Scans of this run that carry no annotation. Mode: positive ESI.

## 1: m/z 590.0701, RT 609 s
155.078 2
174.071 6
203.091 2
232.116 5
249.062 2
251.059 2
563.394 2
590.068 100

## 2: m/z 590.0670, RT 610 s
155.077 1
174.073 5
233.115 1
249.068 2
389.251 2
447.290 2
505.342 2
590.070 100

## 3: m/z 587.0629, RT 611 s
155.079 53
174.075 65
175.071 47
204.094 43
232.118 68
233.111 49
247.041 28
249.059 27
261.135 59
290.159 51
389.251 35
409.268 29
423.198 26
438.297 39
447.295 31
467.815 33
505.337 44
558.017 100
563.380 35

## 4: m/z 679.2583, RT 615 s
337.045 4
337.108 53
338.110 12
365.139 100
366.146 30
677.411 7

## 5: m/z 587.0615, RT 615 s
117.092 53
155.081 34
157.107 34
174.072 91
175.073 64
203.097 73
204.089 96
205.088 35
232.113 35
233.115 39
249.065 55
261.138 34
389.259 82
409.272 40
438.796 37
447.289 56
448.302 44
467.307 37
497.348 56
505.339 79
558.020 100
563.381 46
583.909 41

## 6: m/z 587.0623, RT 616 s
99.081 34
155.080 66
174.072 100
175.136 33
203.094 55
232.113 54
233.115 50
261.138 55
313.199 30
351.228 44
447.293 36
505.341 46
558.021 86

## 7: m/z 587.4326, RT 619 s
87.043 60
108.086 31
117.093 100
157.122 40
175.132 35
232.115 35
558.020 70

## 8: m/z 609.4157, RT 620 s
233.107 2
389.255 2
447.298 3
609.415 100

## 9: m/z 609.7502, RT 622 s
117.094 3
174.072 1
204.093 2
232.114 1
249.063 1
371.240 1
380.246 1
389.258 1
409.269 1
447.302 2
505.335 2
563.384 1
609.750 100

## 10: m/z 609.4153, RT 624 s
117.092 1
155.078 1
174.075 2
175.070 1
175.134 1
203.093 3
204.093 1
232.116 2
233.114 1
249.063 1
261.135 1
307.107 1
313.203 1
371.237 1
380.252 1
389.254 2
409.271 1
423.186 1
438.298 1
447.299 2
467.310 1
467.813 1
481.232 1
496.338 1
505.338 1
563.384 1
597.315 1
609.415 100

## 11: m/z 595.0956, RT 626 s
59.052 14
79.067 9
87.045 47
99.081 29
108.086 100
115.076 35
117.092 58
137.107 35
157.123 51
166.129 40
175.135 55
176.132 10
186.126 14
195.150 16
233.176 28
291.218 12
313.200 14
331.213 17
371.245 10
389.254 53
390.263 9
429.286 15
447.295 66
448.300 18
505.336 42
506.338 18
563.377 39
564.382 9

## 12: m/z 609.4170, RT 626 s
117.089 1
155.081 1
174.073 2
175.073 1
203.093 2
204.094 1
209.030 1
232.114 1
233.175 1
249.065 1
251.063 1
261.136 2
313.204 1
351.235 1
365.155 1
389.252 2
409.274 1
438.293 1
447.295 2
481.230 1
503.328 1
505.336 3
506.342 1
539.285 1
563.386 1
609.417 100

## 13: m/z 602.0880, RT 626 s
117.093 38
157.105 22
175.132 27
186.125 30
313.201 35
331.211 27
342.227 19
351.226 36
371.244 35
380.250 67
380.750 26
389.251 69
390.256 18
400.265 20
409.269 100
409.771 50
429.285 29
438.290 66
438.793 29
447.295 88
448.301 18
467.312 45
467.817 18
496.333 55
496.835 31
505.340 52
525.355 28
563.382 33

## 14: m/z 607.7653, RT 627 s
117.094 44
174.073 81
175.070 83
203.093 54
204.089 42
232.118 100
233.113 40
233.177 33
261.136 58
290.158 58
331.214 48
380.246 92
389.257 65
409.272 42
409.767 44
438.295 40
438.797 43
447.287 60
467.314 66
496.338 50
505.337 47
539.275 37
563.381 51
597.321 36
605.424 34

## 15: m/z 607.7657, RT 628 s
155.080 41
161.083 36
174.073 100
175.071 35
175.135 49
203.094 91
204.093 52
232.114 43
233.114 53
247.047 24
261.137 49
307.106 33
309.103 22
342.223 26
371.244 35
380.254 49
389.256 56
409.271 66
409.777 23
438.290 36
447.298 32
467.313 52
505.337 68
525.363 43
554.884 31
563.385 49
605.420 27

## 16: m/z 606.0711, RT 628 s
117.094 36
174.072 51
186.124 27
203.095 60
232.114 49
233.114 28
233.178 28
299.156 24
351.230 34
351.727 31
365.141 24
371.245 38
380.241 29
380.753 42
389.249 59
409.269 61
409.768 45
438.291 33
438.793 43
439.290 24
447.295 100
467.314 36
467.813 28
481.233 28
496.336 25
505.342 27
554.878 25
563.380 26

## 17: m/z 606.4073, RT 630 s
117.093 36
157.122 47
174.074 69
175.072 91
175.133 58
203.093 77
232.114 94
233.178 38
249.065 42
261.137 41
313.208 49
365.144 32
371.238 45
389.250 70
390.259 54
409.266 48
409.770 33
438.290 75
439.296 33
447.298 100
448.302 38
467.316 48
496.838 39
505.342 85
525.343 51
539.274 32
563.379 45
583.397 32

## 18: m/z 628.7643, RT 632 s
87.045 3
117.089 4
203.093 3
233.112 3
250.863 3
286.887 4
389.251 3
447.299 3
628.763 100

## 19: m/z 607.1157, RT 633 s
87.046 27
99.082 46
115.075 25
117.092 100
155.081 25
157.122 26
174.074 60
175.137 61
203.095 35
204.095 25
232.116 37
233.178 34
447.300 34
604.410 23

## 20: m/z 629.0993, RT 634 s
117.093 2
174.074 2
175.068 2
175.133 1
203.095 2
232.110 2
233.110 2
268.873 2
286.895 2
365.152 2
371.239 2
380.751 2
389.255 4
409.776 2
438.279 2
447.297 5
496.330 2
505.337 2
563.381 3
621.426 3
629.097 100

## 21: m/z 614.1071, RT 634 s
81.035 12
87.045 41
99.082 31
108.087 100
115.078 42
117.091 61
137.106 46
157.124 38
166.129 43
175.072 12
175.134 61
186.124 18
195.152 20
233.178 27
255.159 22
291.221 12
313.198 13
371.243 17
389.254 38
447.296 59
448.302 20
503.323 12
505.336 52
506.344 19
563.379 42
564.382 12
610.753 23

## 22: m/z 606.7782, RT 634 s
99.081 22
108.086 35
115.075 29
117.092 100
137.109 17
157.121 41
174.067 21
175.133 50
203.095 17
233.179 36

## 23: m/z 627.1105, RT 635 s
115.077 4
117.091 8
155.075 4
174.070 4
175.065 4
203.095 10
232.116 6
261.142 6
380.251 5
389.258 6
409.265 3
429.289 4
438.286 9
447.295 7
467.813 4
496.834 3
525.356 4
541.011 4
542.012 8
560.023 6
563.380 5
621.420 8
622.422 5
623.038 11
624.038 100
624.388 6
625.042 18
625.377 4

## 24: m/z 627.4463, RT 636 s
117.091 13
155.080 11
175.133 8
203.093 16
232.114 11
261.137 7
290.159 9
313.201 7
380.244 16
380.751 7
389.251 17
409.266 8
438.289 7
447.296 11
467.311 10
479.996 6
505.344 9
506.341 6
513.271 5
525.354 5
539.270 5
542.010 9
563.378 11
621.421 6
622.432 6
624.037 100
624.379 7
625.042 25

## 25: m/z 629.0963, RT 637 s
59.054 1
117.092 1
155.080 1
174.072 1
175.133 1
203.094 1
232.114 2
313.200 1
331.213 1
380.248 1
389.252 3
409.272 1
438.293 2
438.791 1
447.296 2
467.311 2
467.809 1
496.331 1
496.837 1
505.341 2
525.358 1
554.369 1
563.383 2
564.379 1
621.422 2
629.098 100

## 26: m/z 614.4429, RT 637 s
59.053 10
87.046 28
99.083 32
108.086 100
115.077 35
117.092 72
137.106 55
157.123 46
166.127 24
175.133 43
186.124 10
195.150 20
215.145 9
233.177 36
255.150 9
291.219 13
313.200 17
331.212 24
371.246 9
389.254 30
447.293 48
448.298 15
487.327 16
505.338 33
506.344 17
561.365 10
563.377 45
564.387 13

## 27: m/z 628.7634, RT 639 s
117.094 1
155.080 1
174.072 1
175.069 1
203.094 2
204.093 1
232.113 2
233.172 1
313.202 1
331.210 1
351.230 1
380.249 2
389.254 2
409.274 1
438.287 1
447.297 3
467.310 2
467.813 1
487.326 1
496.335 1
505.339 2
506.340 1
525.347 1
539.273 1
563.382 2
621.421 1
622.427 1
628.763 100

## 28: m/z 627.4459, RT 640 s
117.091 16
155.081 21
174.073 25
175.068 11
186.127 14
203.095 33
232.116 27
233.175 11
261.133 12
313.200 15
331.209 11
351.229 13
380.251 19
389.254 24
409.272 15
409.774 11
438.281 15
447.297 34
467.312 26
467.815 19
481.235 11
496.327 18
505.339 22
563.381 25
621.418 21
624.038 100
624.381 14
625.035 19

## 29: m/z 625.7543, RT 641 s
287.950 2
331.954 3
351.965 2
393.973 5
409.274 2
413.980 3
415.978 3
438.290 2
447.298 3
455.989 4
475.996 4
476.997 2
477.993 6
478.991 3
505.338 3
540.008 15
541.011 9
558.019 6
559.025 3
622.033 92
623.035 100
623.392 3
624.038 18

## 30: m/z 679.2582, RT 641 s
270.874 4
288.881 6
290.876 4
337.106 40
338.111 14
365.138 100
366.140 27
628.761 4
677.410 8

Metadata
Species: Homo sapiens
MS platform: maXis
Preparation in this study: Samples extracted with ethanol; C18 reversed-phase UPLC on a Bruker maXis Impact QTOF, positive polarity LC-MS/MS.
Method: C18 RP-UPLC maXis Impact positive mode
Material: skin swab
Clinical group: healthy late preterm infant
Keywords: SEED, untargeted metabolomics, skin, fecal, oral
